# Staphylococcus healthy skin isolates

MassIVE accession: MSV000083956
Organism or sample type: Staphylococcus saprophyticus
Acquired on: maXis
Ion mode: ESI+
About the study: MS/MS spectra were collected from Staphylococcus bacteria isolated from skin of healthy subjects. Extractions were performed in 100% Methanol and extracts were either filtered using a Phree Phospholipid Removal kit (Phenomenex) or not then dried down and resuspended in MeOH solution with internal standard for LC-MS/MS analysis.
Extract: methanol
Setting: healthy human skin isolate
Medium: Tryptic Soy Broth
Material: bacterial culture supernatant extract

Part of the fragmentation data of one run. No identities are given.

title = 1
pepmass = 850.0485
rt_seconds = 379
m/z | intensité
807.9974 | 10000
850.0558 | 6333
809.0115 | 1594
675.9860 | 1504
807.8159 | 1128
254.9799 | 1022
247.9317 | 992
471.9631 | 992
551.5125 | 992
675.9042 | 812

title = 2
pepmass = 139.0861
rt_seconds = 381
m/z | intensité
139.0895 | 10000
121.0786 | 2952
91.0525 | 1803
121.0597 | 1738
109.0697 | 1573
98.9900 | 393

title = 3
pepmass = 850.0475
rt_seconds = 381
m/z | intensité
808.0071 | 10000
808.9976 | 3496
850.0584 | 3081
481.9724 | 1644
257.9385 | 1399
675.9774 | 1248
452.9574 | 1191
807.8954 | 1153
249.8948 | 1134
244.9973 | 1096

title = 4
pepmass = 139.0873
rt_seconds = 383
m/z | intensité
139.0883 | 10000
121.0783 | 1582
98.9805 | 1428

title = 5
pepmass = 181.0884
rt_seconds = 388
m/z | intensité
107.0492 | 10000
149.0604 | 4136
113.9646 | 1663
159.9680 | 1215
121.0618 | 874

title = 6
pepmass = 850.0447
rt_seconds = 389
m/z | intensité
807.9902 | 10000
850.0535 | 3401
808.9958 | 2068
238.9565 | 1133
359.9350 | 1133
247.9352 | 950
675.9797 | 888
289.1755 | 858
391.1619 | 842
614.9490 | 842

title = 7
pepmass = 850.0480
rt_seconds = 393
m/z | intensité
808.0024 | 10000
850.0368 | 4448
808.9816 | 3176
810.0191 | 3066
299.9278 | 2209
552.5035 | 2100
807.8274 | 2072
583.9714 | 1741
162.9603 | 1685
595.3468 | 1603

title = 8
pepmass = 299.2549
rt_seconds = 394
m/z | intensité
299.2529 | 10000
245.2270 | 2698
207.1788 | 2014
239.2203 | 1870
125.1322 | 1798
275.1048 | 1798
172.1405 | 1726
264.2333 | 1726
131.0828 | 1691
274.8811 | 1547

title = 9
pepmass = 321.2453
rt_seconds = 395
m/z | intensité
149.1349 | 10000
167.0463 | 8333
265.2002 | 6904
317.1034 | 6667
319.1812 | 6546
303.2812 | 6309
178.1572 | 5713
319.2252 | 5238
247.1691 | 4879
304.2838 | 4642

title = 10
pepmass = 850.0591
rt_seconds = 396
m/z | intensité
808.0010 | 10000
850.0529 | 6470
807.9077 | 2228
809.0162 | 2039
535.1010 | 1957
254.9661 | 1820
686.6168 | 1740
807.8750 | 1740
551.4943 | 1711
808.7135 | 1658

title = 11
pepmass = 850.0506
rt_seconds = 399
m/z | intensité
807.9988 | 10000
809.0091 | 3176
850.0610 | 2534
675.9767 | 1815
339.9482 | 1346
240.9548 | 1096
120.0614 | 1080
431.9543 | 986
272.8034 | 939
339.1143 | 923

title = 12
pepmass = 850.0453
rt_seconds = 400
m/z | intensité
808.0172 | 10000
850.0415 | 4585
807.9447 | 2708
808.9902 | 2620
675.9802 | 2445
245.9442 | 1769
693.9476 | 1528
453.6843 | 1420
223.8663 | 1376
453.9426 | 1266

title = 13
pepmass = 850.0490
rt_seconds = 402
m/z | intensité
808.0071 | 10000
808.9840 | 2812
850.0454 | 2432
809.9967 | 1475
443.1375 | 1140
675.9444 | 988
258.9658 | 942
372.7440 | 942
360.9489 | 912
340.8987 | 836

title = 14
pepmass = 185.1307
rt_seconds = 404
m/z | intensité
185.1310 | 10000
144.9333 | 1744
183.0928 | 1611
167.1030 | 1577
161.9668 | 1343
114.9354 | 1309

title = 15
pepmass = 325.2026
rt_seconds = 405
m/z | intensité
325.2006 | 10000
283.1265 | 874
167.1290 | 656
321.0842 | 583
247.1933 | 522
244.1373 | 510
303.2843 | 510
267.2745 | 497
251.0604 | 437
163.1464 | 364

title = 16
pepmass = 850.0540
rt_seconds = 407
m/z | intensité
808.0099 | 10000
563.9684 | 2166
675.9586 | 1958
276.9423 | 1620
164.9300 | 1412
471.9378 | 1337
808.9792 | 1337
299.8931 | 1262
228.8809 | 1243
248.9235 | 1243

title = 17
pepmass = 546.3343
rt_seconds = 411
m/z | intensité
487.2927 | 10000
375.1730 | 7100
319.1086 | 3518
263.0464 | 3386
431.2393 | 3381
488.2985 | 3162
376.1746 | 1896
320.1155 | 650
432.2341 | 543
375.1110 | 449

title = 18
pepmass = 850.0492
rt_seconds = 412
m/z | intensité
807.9897 | 10000
850.0577 | 4888
675.9948 | 2083
361.1664 | 1855
807.8186 | 1649
340.9229 | 1278
578.3691 | 1216
808.9468 | 1216
563.9991 | 1196
271.9307 | 1155

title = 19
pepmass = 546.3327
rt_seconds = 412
m/z | intensité
487.2914 | 10000
375.1683 | 8369
431.2300 | 5220
319.1104 | 4841
263.0487 | 4612
488.2964 | 3274
376.1674 | 1222
320.1107 | 1063
432.2409 | 611
489.2970 | 600

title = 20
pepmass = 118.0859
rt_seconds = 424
m/z | intensité
118.0862 | 10000
118.0480 | 1053
118.1214 | 1006
118.2814 | 393
118.4178 | 267

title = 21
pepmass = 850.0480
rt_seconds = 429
m/z | intensité
808.0053 | 10000
655.9758 | 3687
850.0406 | 3491
543.9427 | 2402
807.9146 | 1984
809.0003 | 1956
246.9081 | 1899
247.9346 | 1843
299.8912 | 1843
677.0010 | 1760

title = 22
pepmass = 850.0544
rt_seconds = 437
m/z | intensité
807.9953 | 10000
675.9700 | 1873
808.9904 | 1316
850.0503 | 1316
807.8329 | 963
524.4284 | 923
115.0752 | 787
169.0789 | 787
245.9256 | 719
248.9185 | 719

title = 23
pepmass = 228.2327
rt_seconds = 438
m/z | intensité
228.2355 | 10000
181.0989 | 8745
171.1149 | 2030
182.1508 | 1956
211.1104 | 1624
183.9673 | 554

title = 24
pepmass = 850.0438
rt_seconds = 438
m/z | intensité
808.0000 | 10000
675.9844 | 1976
809.0053 | 1628
807.8436 | 1096
544.9376 | 1080
807.9208 | 1047
807.7033 | 947
432.8753 | 897
766.7314 | 897
196.8722 | 880

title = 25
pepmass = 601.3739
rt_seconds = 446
m/z | intensité
267.1202 | 10000
323.1852 | 5684
489.2584 | 4116
527.3016 | 4058
433.1888 | 3071
527.2166 | 2261
268.1356 | 2231
339.2845 | 2029
434.1912 | 1884
163.1238 | 1797

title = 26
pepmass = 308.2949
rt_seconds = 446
m/z | intensité
308.2903 | 10000
291.2724 | 7104
273.2607 | 4277
291.2079 | 2472
123.1166 | 2272
175.1586 | 2115
95.0883 | 1982
292.2770 | 1893
196.1701 | 1470
137.1359 | 1359

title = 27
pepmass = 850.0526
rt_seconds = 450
m/z | intensité
808.0061 | 10000
850.0634 | 2764
809.0027 | 1761
451.9702 | 1293
675.9893 | 1212
807.8439 | 1066
475.9772 | 1050
257.9425 | 1002
267.0976 | 986
431.9442 | 986

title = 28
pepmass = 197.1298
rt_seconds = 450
m/z | intensité
197.1284 | 10000
91.0543 | 1019

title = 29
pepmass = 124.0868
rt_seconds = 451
m/z | intensité
124.0869 | 10000
123.0890 | 1853
123.0694 | 1307
124.1222 | 409

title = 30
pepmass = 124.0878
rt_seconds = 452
m/z | intensité
124.0855 | 10000
123.0906 | 1929
123.0570 | 493

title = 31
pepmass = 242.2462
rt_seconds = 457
m/z | intensité
205.9780 | 10000
235.9697 | 6877
209.1532 | 5156

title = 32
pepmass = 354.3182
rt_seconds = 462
m/z | intensité
331.3031 | 10000
332.3105 | 2749
313.2976 | 2012
117.0730 | 1954
95.0171 | 1785
333.0165 | 1785
352.2746 | 1558
289.0606 | 1530
331.1733 | 1445
295.2785 | 1388

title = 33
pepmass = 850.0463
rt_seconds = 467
m/z | intensité
808.0043 | 10000
850.0460 | 3945
808.8347 | 2126
809.0200 | 1781
245.9353 | 1265
393.9123 | 1265
261.1890 | 1073
439.9913 | 1016
254.9747 | 996
725.0899 | 996

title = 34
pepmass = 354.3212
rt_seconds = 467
m/z | intensité
354.3182 | 10000
331.3017 | 7568
313.2951 | 3525
332.2914 | 3435
131.0893 | 2006
299.2395 | 1702
309.0516 | 1671
297.1945 | 1581
337.1751 | 1550
117.0785 | 1520

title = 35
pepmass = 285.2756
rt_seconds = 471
m/z | intensité
172.1688 | 10000
258.1429 | 9591
95.0831 | 7538
163.1549 | 7122
199.1425 | 5479
121.1052 | 4657

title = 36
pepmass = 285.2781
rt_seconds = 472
m/z | intensité
285.2805 | 10000
283.2888 | 1085

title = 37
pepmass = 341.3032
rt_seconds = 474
m/z | intensité
323.2968 | 10000
217.1672 | 9844
95.0854 | 6405
339.2757 | 5312
89.0612 | 5000
149.1713 | 4375

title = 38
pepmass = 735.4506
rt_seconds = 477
m/z | intensité
381.2946 | 10000
733.4037 | 838
381.2404 | 776
195.0016 | 729
731.4943 | 661
471.2279 | 634
220.1851 | 518
164.9237 | 477
526.6699 | 450

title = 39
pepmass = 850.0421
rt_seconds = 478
m/z | intensité
808.0009 | 10000
850.0394 | 2732
809.0341 | 1423
675.9816 | 1357
527.3475 | 1208
563.9730 | 1176
381.3026 | 1126
487.3351 | 977
298.9285 | 911
807.9192 | 844

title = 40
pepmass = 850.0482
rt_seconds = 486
m/z | intensité
808.0059 | 10000
850.0418 | 5083
809.0016 | 2935
299.9365 | 2067
675.9955 | 1736
655.9818 | 1611
265.0257 | 1467
607.5726 | 1384
656.9669 | 1301
338.9299 | 1219

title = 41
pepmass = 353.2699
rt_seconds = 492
m/z | intensité
331.3050 | 10000
83.0878 | 2078
180.8750 | 1753
349.3182 | 1385
336.1192 | 1212
351.2653 | 1017
344.2641 | 974
302.0932 | 952
135.1178 | 887
177.1503 | 866

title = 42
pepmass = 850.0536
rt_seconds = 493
m/z | intensité
808.0012 | 10000
850.0576 | 3948
809.0115 | 3091
807.9418 | 2639
675.9860 | 1813
563.9777 | 1052
695.9863 | 987
246.9228 | 858
565.9467 | 804
809.9789 | 729

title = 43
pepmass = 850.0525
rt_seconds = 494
m/z | intensité
808.0051 | 10000
850.0635 | 5371
543.9485 | 1161
807.9109 | 1113
247.9376 | 1064
583.9692 | 936
809.0246 | 919
225.8596 | 855
675.9698 | 839
563.9836 | 806

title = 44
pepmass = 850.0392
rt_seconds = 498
m/z | intensité
807.9988 | 10000
675.9827 | 1982
809.0068 | 1600
452.9419 | 1545
543.9584 | 1364
229.9368 | 1327
457.2306 | 1237
219.1684 | 1218
235.9498 | 1109
299.9246 | 982

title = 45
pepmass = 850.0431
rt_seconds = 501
m/z | intensité
808.0055 | 10000
850.0530 | 2295
675.9724 | 1687
319.9385 | 980
809.0318 | 869
272.1862 | 831
357.9626 | 806
493.9222 | 695
693.9948 | 670
809.0087 | 670

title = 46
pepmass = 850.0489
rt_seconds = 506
m/z | intensité
807.9988 | 10000
850.0365 | 5166
807.8892 | 1952
523.9506 | 1691
178.8784 | 1643
318.9164 | 1500
317.9449 | 1453
212.9150 | 1357
675.9879 | 1262
218.0771 | 1214

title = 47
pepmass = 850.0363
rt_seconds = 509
m/z | intensité
807.9944 | 10000
850.0388 | 3206
808.9614 | 2856
809.0342 | 2722
675.9806 | 1641
441.9865 | 1409
454.9425 | 1332
248.9093 | 1216
583.9719 | 1177
299.9286 | 1158

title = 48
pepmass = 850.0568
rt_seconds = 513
m/z | intensité
808.0012 | 10000
850.0485 | 2715
808.9957 | 1797
675.9883 | 1711
807.8818 | 1467
563.9643 | 1235
271.0122 | 978
808.9326 | 929
432.9633 | 868
299.9250 | 746

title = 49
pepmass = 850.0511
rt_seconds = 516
m/z | intensité
808.0018 | 10000
850.0547 | 3621
809.0200 | 1796
807.9189 | 1552
676.0051 | 1537
236.9607 | 1149
245.9230 | 1149
359.9360 | 1063
563.9605 | 963
583.9928 | 876

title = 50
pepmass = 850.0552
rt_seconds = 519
m/z | intensité
807.9996 | 10000
850.0471 | 2402
675.9702 | 1317
809.0267 | 1219
277.9546 | 854
264.9695 | 805
340.9111 | 732
299.9286 | 707
541.4736 | 707
807.8931 | 707

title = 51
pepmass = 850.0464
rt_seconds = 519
m/z | intensité
807.9979 | 10000
807.9518 | 2438
675.9637 | 1931
808.9938 | 1187
296.9810 | 842
451.9567 | 734
656.0108 | 712
594.5424 | 701
561.9664 | 690
635.9633 | 626

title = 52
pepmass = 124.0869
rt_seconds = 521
m/z | intensité
124.0860 | 10000
96.0870 | 266

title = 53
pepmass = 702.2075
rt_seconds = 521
m/z | intensité
355.0663 | 10000
371.1029 | 7368
299.0614 | 5889
445.1163 | 5649
223.0586 | 4614
285.0068 | 4260
372.0996 | 3936
297.0812 | 3608
225.0399 | 3403
281.0505 | 3196

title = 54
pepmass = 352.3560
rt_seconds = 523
m/z | intensité
352.3591 | 10000
284.3000 | 3616
212.1467 | 2886
198.1917 | 2654
139.1172 | 2230
181.1541 | 1885
126.0950 | 1846
155.1052 | 1846
240.2327 | 1808
97.1016 | 1654

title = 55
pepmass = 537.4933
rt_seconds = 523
m/z | intensité
282.2790 | 10000
299.3056 | 4363
207.1874 | 2437
145.1220 | 2363
96.0903 | 2291
365.3492 | 2146
125.1282 | 2000
124.0405 | 1927
137.1338 | 1854
283.2820 | 1854

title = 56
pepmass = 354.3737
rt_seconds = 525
m/z | intensité
97.0854 | 10000
352.2464 | 7044
285.3056 | 6901
298.3217 | 6761
284.2986 | 6059
317.3163 | 4930
293.2791 | 2818

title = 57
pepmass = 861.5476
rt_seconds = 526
m/z | intensité
527.3016 | 10000
415.1788 | 9058
471.2370 | 6860
749.4291 | 4792
693.3596 | 4250
163.1125 | 4006
416.1757 | 3096
637.2999 | 2903
528.2988 | 2139
472.2364 | 1996

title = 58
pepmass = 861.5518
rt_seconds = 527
m/z | intensité
415.1753 | 10000
527.3009 | 7300
471.2377 | 5366
749.4242 | 3608
163.1082 | 3301
693.3481 | 3047
472.2433 | 2815
416.1760 | 2688
637.3085 | 2603
259.1731 | 2434

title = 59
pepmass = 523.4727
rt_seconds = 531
m/z | intensité
523.4663 | 10000
95.0839 | 2003
109.1029 | 1567
387.3657 | 1066
207.1980 | 759
507.4818 | 679
264.8321 | 646
330.2903 | 646
97.1050 | 614
295.1355 | 517

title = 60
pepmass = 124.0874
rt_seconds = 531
m/z | intensité
124.0883 | 10000
123.0934 | 2988
124.0639 | 1389
124.0229 | 1242
124.1480 | 379

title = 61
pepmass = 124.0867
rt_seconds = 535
m/z | intensité
124.0868 | 10000
84.0417 | 980

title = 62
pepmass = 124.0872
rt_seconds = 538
m/z | intensité
124.0856 | 10000
124.0629 | 1589
123.0867 | 680
123.9980 | 565

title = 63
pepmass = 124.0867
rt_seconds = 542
m/z | intensité
124.0847 | 10000
114.4415 | 1355

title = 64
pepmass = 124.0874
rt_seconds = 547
m/z | intensité
124.0880 | 10000
123.0899 | 1108
124.0400 | 1034
123.1161 | 591

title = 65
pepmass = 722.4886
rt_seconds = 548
m/z | intensité
663.4506 | 10000
495.2626 | 2764
664.4608 | 2625
551.3307 | 2114
607.3936 | 1934
439.1999 | 1929
496.2809 | 1423
685.4289 | 1321
383.1431 | 1284
327.0833 | 1233

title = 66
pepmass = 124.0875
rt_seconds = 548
m/z | intensité
124.0867 | 10000
123.9624 | 226

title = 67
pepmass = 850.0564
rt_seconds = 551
m/z | intensité
808.0039 | 10000
850.0613 | 2500
543.9653 | 1530
675.9496 | 1486
316.9120 | 1471
655.9768 | 1294
677.9986 | 1279
807.9224 | 1250
446.0967 | 1118
348.9804 | 1103

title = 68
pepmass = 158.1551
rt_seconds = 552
m/z | intensité
158.1526 | 10000
133.9771 | 1193

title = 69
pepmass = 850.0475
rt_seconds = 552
m/z | intensité
808.0023 | 10000
675.9779 | 3235
299.0630 | 1969
355.0671 | 1876
808.9963 | 1793
850.0354 | 1735
371.1041 | 1676
807.9196 | 1161
300.0567 | 1137
429.0881 | 1090

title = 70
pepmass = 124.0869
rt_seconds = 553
m/z | intensité
124.0872 | 10000
123.0908 | 1420
123.0661 | 1209
124.0552 | 137

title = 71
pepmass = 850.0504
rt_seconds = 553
m/z | intensité
807.9961 | 10000
850.0470 | 5117
808.9974 | 2281
355.0728 | 1846
449.9576 | 1423
356.0471 | 1025
445.1148 | 974
236.9600 | 923
504.0730 | 884
210.9983 | 872

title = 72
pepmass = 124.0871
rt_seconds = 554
m/z | intensité
124.0880 | 10000
124.0563 | 2302
124.0368 | 859
123.0923 | 540
124.1648 | 341
123.8856 | 176

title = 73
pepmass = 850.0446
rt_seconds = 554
m/z | intensité
807.9943 | 10000
850.0453 | 3623
808.9967 | 2064
355.0609 | 1425
371.0980 | 1132
807.8886 | 1012
299.9285 | 932
563.9714 | 879
299.0652 | 865
157.1213 | 839

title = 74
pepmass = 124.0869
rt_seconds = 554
m/z | intensité
124.0865 | 10000

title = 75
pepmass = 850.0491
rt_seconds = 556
m/z | intensité
807.9998 | 10000
808.9984 | 2825
675.9715 | 2086
807.9149 | 1465
371.1053 | 1332
356.0671 | 1036
485.3173 | 947
563.9483 | 947
351.2641 | 873
247.0009 | 814

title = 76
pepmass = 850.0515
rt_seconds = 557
m/z | intensité
807.9873 | 10000
850.0480 | 5024
809.0097 | 1794
676.9907 | 1388
808.9658 | 1148
355.0683 | 1124
297.0860 | 1113
359.9477 | 1041
675.9704 | 1041
228.0068 | 814

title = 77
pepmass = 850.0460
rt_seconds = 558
m/z | intensité
807.9858 | 10000
850.0425 | 5527
808.9974 | 2410
543.9155 | 1152
583.9656 | 931
117.0933 | 861
175.9839 | 803
299.9290 | 780
809.9933 | 780
248.9103 | 768

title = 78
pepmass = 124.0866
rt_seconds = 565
m/z | intensité
124.0834 | 10000
83.0643 | 1108

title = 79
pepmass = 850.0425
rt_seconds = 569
m/z | intensité
808.0076 | 10000
371.0989 | 3750
809.0034 | 3655
850.0467 | 3477
675.9838 | 3286
285.0055 | 2644
445.1130 | 2356
355.0642 | 2291
299.0579 | 2131
372.1025 | 2051

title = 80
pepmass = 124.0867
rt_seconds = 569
m/z | intensité
124.0858 | 10000
123.0905 | 1212
124.0562 | 1161
123.0560 | 741

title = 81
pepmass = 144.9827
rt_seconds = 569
m/z | intensité
121.9671 | 10000
144.9855 | 6826
121.9513 | 1385
111.0708 | 881

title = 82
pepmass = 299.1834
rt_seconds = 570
m/z | intensité
299.1813 | 10000
261.1925 | 2201
168.9862 | 1699
253.1731 | 1235
259.9212 | 425

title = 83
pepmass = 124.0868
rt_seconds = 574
m/z | intensité
124.0856 | 10000
123.9662 | 599
124.0041 | 570
123.0733 | 555
123.8604 | 526
124.0500 | 468

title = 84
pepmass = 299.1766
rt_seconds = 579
m/z | intensité
299.1789 | 10000
193.1301 | 3118
97.0666 | 2395
129.9820 | 2395
231.9163 | 2244
257.9071 | 2206
280.1941 | 2206
211.1372 | 1940
232.8900 | 1825
216.0116 | 1674

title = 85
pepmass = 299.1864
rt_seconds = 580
m/z | intensité
299.1872 | 10000
174.0195 | 1541
239.1944 | 1447
253.0967 | 1415
223.9812 | 1321
95.0821 | 1100
167.8861 | 566

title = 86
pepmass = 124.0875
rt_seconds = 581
m/z | intensité
124.0880 | 10000
83.0610 | 811

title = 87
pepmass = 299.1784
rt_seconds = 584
m/z | intensité
299.1785 | 10000
297.0778 | 1866
227.0772 | 1360
128.1595 | 1333
139.1084 | 1067
143.9790 | 667
237.1154 | 427

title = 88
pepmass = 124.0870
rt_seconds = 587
m/z | intensité
124.0870 | 10000
124.1189 | 1486
123.0891 | 1085

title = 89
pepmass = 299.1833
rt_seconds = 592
m/z | intensité
299.1811 | 10000
153.0960 | 1302
297.1713 | 1302
297.1270 | 1148
127.1181 | 994
154.0883 | 927
247.1681 | 817

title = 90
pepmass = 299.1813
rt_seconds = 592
m/z | intensité
299.1819 | 10000
162.9121 | 1760
179.0723 | 1478
185.8839 | 1151
91.9807 | 939

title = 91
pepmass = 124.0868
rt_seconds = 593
m/z | intensité
124.0862 | 10000
99.1386 | 575

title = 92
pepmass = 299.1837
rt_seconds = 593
m/z | intensité
299.1850 | 10000
263.0852 | 1047

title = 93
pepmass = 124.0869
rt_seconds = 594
m/z | intensité
124.0879 | 10000
123.0920 | 2235
124.0412 | 705
123.1383 | 128

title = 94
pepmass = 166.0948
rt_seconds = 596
m/z | intensité
166.0977 | 10000
120.0780 | 1663
124.0876 | 1639
125.0895 | 1616
107.0593 | 1316
125.0694 | 1293
108.0736 | 1016
131.0374 | 970

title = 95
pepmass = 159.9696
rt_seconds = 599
m/z | intensité
150.9556 | 10000
116.9686 | 7510
159.9693 | 4241
148.9626 | 4148
114.9612 | 3872
137.9444 | 2166
115.9650 | 1981
119.9581 | 1981
153.9985 | 1843
128.9486 | 1797
